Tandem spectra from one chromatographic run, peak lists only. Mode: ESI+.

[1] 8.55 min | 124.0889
124.090:100%
83.062:18%
120.833:12%

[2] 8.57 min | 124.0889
124.091:100%
124.037:20%
123.085:15%
123.114:9%
123.965:9%

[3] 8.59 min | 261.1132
261.113:100%
161.134:13%
158.108:10%
159.097:9%
259.119:9%
202.234:9%
161.099:8%
241.090:8%
184.101:7%
241.133:4%

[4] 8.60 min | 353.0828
353.082:100%
102.062:44%
304.379:41%
227.182:38%
338.327:36%
351.215:35%
159.122:32%
113.078:31%
117.074:29%
313.875:28%

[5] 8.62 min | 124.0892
124.089:100%
99.048:9%
109.871:7%

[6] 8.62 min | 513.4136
513.414:100%
117.094:10%
85.102:10%
233.181:9%
483.361:8%
262.199:7%
179.068:7%
261.106:7%
209.124:7%
121.062:7%

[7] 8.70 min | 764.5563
233.177:100%
117.093:82%
291.222:65%
262.197:51%
87.047:51%
337.108:44%
157.123:43%
115.076:36%
425.316:34%
166.133:33%

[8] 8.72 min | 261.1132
261.114:100%
167.108:19%
183.086:18%
184.104:17%
221.149:13%

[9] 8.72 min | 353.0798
351.215:100%
351.242:65%
334.309:53%
189.089:50%
351.106:50%
335.276:47%
353.079:43%
97.064:42%
218.911:42%
280.098:42%

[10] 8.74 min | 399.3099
399.308:100%
136.116:15%
132.104:15%
215.026:15%
133.102:14%
85.043:14%
253.008:13%
155.140:13%
149.141:13%
376.852:13%

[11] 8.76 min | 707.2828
365.136:100%
366.141:29%
705.444:13%
704.488:8%
367.153:7%
365.741:6%
705.499:6%
337.110:6%
108.089:6%
115.082:5%

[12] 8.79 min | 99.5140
88.007:100%
83.022:86%

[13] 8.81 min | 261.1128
261.116:100%
193.126:22%
111.083:21%
156.993:21%
176.004:19%
225.149:18%
244.173:17%
184.107:16%
237.893:16%
219.096:15%

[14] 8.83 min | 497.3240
497.326:100%
337.102:17%
139.117:13%
273.796:11%
495.810:11%
163.078:10%
313.220:10%
477.835:8%
173.191:8%
232.977:8%

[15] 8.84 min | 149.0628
149.063:100%
116.972:10%
105.037:9%
126.968:9%
106.052:7%

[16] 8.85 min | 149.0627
149.063:100%
105.033:53%
123.932:26%
109.075:17%
126.980:8%

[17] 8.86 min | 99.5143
88.007:100%
96.058:14%

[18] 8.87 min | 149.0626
149.063:100%
105.036:21%
108.060:20%
97.861:18%
112.028:16%
105.078:15%
116.973:13%
126.968:10%

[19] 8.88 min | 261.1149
261.115:100%
204.072:15%
182.055:12%
237.869:12%
185.109:12%
239.891:12%
124.089:11%
161.076:9%
215.181:8%
187.194:5%

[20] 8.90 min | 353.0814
351.213:100%
281.788:27%
193.994:23%
351.181:22%
208.871:19%
289.230:18%
101.063:16%
309.901:16%
177.158:13%
133.081:12%

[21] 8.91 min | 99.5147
99.514:100%
99.056:97%

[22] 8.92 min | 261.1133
261.112:100%
221.117:16%
203.097:11%
217.223:9%
167.106:9%
227.868:8%

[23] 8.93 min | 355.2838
355.284:100%
236.173:13%
353.244:12%
168.047:12%
209.195:11%
113.061:10%
312.337:10%
269.181:9%
263.130:9%
257.192:9%

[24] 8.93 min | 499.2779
499.272:100%
496.330:26%
109.100:24%
497.373:24%
249.077:21%
333.020:21%
99.088:19%
191.898:19%
409.191:17%
335.189:16%

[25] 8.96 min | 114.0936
114.093:100%
97.067:12%
108.080:12%
111.079:10%

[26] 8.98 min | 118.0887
118.090:100%
100.080:17%

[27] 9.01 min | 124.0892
124.089:100%
103.859:6%
101.062:6%
110.038:5%
106.085:5%

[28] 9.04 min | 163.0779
163.079:100%
137.164:58%
148.964:58%
105.031:51%
115.967:50%
106.040:49%
114.980:44%
126.957:36%
116.971:28%

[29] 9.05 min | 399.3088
399.311:100%
397.296:13%
155.113:9%
240.106:9%
231.142:9%
163.088:8%
337.106:8%
199.074:7%
397.253:7%
381.369:7%

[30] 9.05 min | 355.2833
355.285:100%
118.094:25%
353.081:25%
314.329:24%
307.965:20%
310.312:19%
238.986:18%
239.171:18%
286.983:17%
185.133:17%

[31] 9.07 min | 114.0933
114.094:100%
114.135:18%
114.116:17%
114.070:14%
114.012:14%

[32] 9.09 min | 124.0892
124.089:100%
78.006:5%
83.059:5%
84.043:4%
105.954:3%

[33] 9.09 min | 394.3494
394.350:100%
377.329:25%
195.123:13%
322.246:10%
337.110:9%
114.135:7%
115.014:7%
107.072:7%
205.130:6%
323.258:6%

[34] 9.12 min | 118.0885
118.090:100%
100.074:35%

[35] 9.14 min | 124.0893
124.089:100%
123.098:13%
124.042:10%
123.081:6%
123.966:5%
123.059:4%

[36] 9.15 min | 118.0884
118.088:100%
82.449:52%

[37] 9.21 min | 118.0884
118.089:100%
100.111:17%

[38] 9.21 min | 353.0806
351.214:100%
151.099:23%
281.207:22%
351.143:19%
315.164:18%
296.890:17%
217.083:16%
295.142:15%
295.183:15%
283.183:14%

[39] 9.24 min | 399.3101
399.309:100%
190.908:10%
354.235:9%
337.153:9%
253.153:8%
84.046:8%
185.100:7%
241.151:7%
353.184:7%
234.131:6%

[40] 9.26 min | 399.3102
399.309:100%
346.399:8%
288.956:8%
358.196:8%
86.093:8%
116.080:8%
316.822:7%
335.240:7%
369.189:7%
310.310:7%

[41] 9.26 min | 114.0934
114.094:100%
96.043:12%
96.082:8%

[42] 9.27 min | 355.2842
355.283:100%
101.060:14%
353.087:13%
133.103:12%
339.306:12%
316.981:11%
255.156:11%
276.047:11%
155.108:11%
331.172:11%

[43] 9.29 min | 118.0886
118.088:100%
107.179:17%
86.816:13%

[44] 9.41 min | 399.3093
399.310:100%
86.095:13%
190.906:10%
397.248:9%
282.832:9%
88.117:8%
295.275:8%
397.316:8%
337.179:7%
383.359:7%

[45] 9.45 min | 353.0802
351.217:100%
351.124:65%
353.079:65%
237.119:46%
351.180:40%
233.083:39%
252.891:36%
295.207:35%
118.091:35%
151.099:32%

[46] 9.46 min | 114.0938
114.093:100%
89.933:15%

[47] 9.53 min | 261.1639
191.182:100%
135.147:90%
236.947:76%
229.768:73%
244.144:71%
225.276:68%
228.180:65%
228.140:64%
207.179:56%
80.977:55%

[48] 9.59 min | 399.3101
399.311:100%
337.100:13%
308.995:10%
243.180:10%
293.018:10%
233.150:10%
383.207:9%
397.359:8%
257.218:8%
313.195:8%

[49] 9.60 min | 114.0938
114.093:100%
79.059:24%
87.071:21%
96.082:17%

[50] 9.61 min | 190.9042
105.074:100%
89.068:98%
107.066:75%
169.033:71%
190.900:67%
95.085:63%
104.009:56%
134.064:49%
148.092:38%

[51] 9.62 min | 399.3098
399.311:100%
397.332:9%
215.014:6%
179.005:6%
344.131:6%
192.908:6%
204.965:5%
339.116:5%
233.081:5%
341.052:5%

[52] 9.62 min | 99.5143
99.059:100%
99.090:11%
99.603:10%

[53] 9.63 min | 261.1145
222.088:100%
165.018:91%
258.863:84%
200.164:81%
229.149:77%
210.123:74%
109.042:72%
132.086:72%
167.816:61%
243.085:61%

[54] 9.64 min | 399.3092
399.309:100%
397.291:17%
132.106:10%
337.108:10%
163.093:8%
178.906:8%
239.152:7%
106.949:7%
334.200:7%
175.151:6%

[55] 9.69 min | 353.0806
351.219:100%
353.081:48%
268.830:43%
293.073:40%
244.171:37%
115.963:36%
351.258:36%
321.314:35%
173.160:34%
287.233:34%

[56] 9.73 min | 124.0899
124.090:100%
79.057:6%
106.075:5%

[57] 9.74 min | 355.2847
355.286:100%
211.098:13%
315.875:12%
294.109:11%
103.081:11%
135.119:9%
353.080:8%
213.110:8%
190.909:8%
338.349:8%

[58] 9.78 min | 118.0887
118.090:100%
115.967:21%
100.076:18%
101.051:17%

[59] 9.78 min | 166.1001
124.089:100%
166.103:89%
121.085:27%
137.964:27%
125.087:26%
126.094:24%
107.062:23%
110.086:23%
120.081:20%
85.118:17%

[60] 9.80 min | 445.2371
445.236:100%
443.339:74%
130.160:24%
389.168:24%
315.107:17%
285.141:13%
443.409:12%
275.886:12%
180.078:11%
245.085:10%

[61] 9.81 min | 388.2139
319.201:100%
371.234:80%
231.932:72%
185.055:66%
386.292:63%
342.191:61%
371.263:59%
213.964:54%
223.090:54%
302.116:54%

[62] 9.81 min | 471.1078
469.379:100%
471.103:63%
172.117:44%
130.157:28%
318.800:28%
369.255:27%
133.088:25%
171.891:25%
356.067:25%
468.359:25%

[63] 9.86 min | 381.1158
211.051:100%
357.219:97%
233.177:91%
363.265:91%
379.206:85%
203.102:78%
279.141:77%
335.278:70%
379.245:70%
89.064:68%

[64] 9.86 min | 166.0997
166.102:100%
124.090:75%
148.091:34%
120.082:33%
98.922:31%
125.082:26%
108.076:25%
149.068:12%

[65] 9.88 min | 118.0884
118.089:100%
115.586:19%
94.081:10%

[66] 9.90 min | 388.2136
386.241:100%
133.090:97%
326.185:97%
158.961:95%
257.075:93%
252.875:91%
368.987:91%
305.209:90%
297.085:86%
220.954:79%

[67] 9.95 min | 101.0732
101.073:100%
85.988:20%
92.936:10%

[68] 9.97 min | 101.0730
79.019:100%
98.009:89%
88.026:69%
89.004:30%
99.008:30%
101.072:30%
97.032:12%
90.002:10%
78.932:10%

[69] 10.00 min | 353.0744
353.074:100%
316.990:26%
249.902:24%
162.003:23%
266.907:23%
336.809:23%
137.131:22%
254.923:22%
287.850:22%
287.079:21%

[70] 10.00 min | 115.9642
115.964:100%
108.961:19%
97.953:17%
74.933:14%
110.955:14%
88.957:13%
94.012:13%
107.948:12%
113.963:11%
97.062:11%

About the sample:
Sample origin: Homo sapiens
Mass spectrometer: maXis
Preparation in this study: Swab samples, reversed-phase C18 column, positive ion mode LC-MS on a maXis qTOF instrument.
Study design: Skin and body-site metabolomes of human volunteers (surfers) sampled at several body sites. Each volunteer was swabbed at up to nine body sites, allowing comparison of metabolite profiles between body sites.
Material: skin swab, head
Method: C18 column, positive mode, maXis
Data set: Surferbiome Morocco
Repository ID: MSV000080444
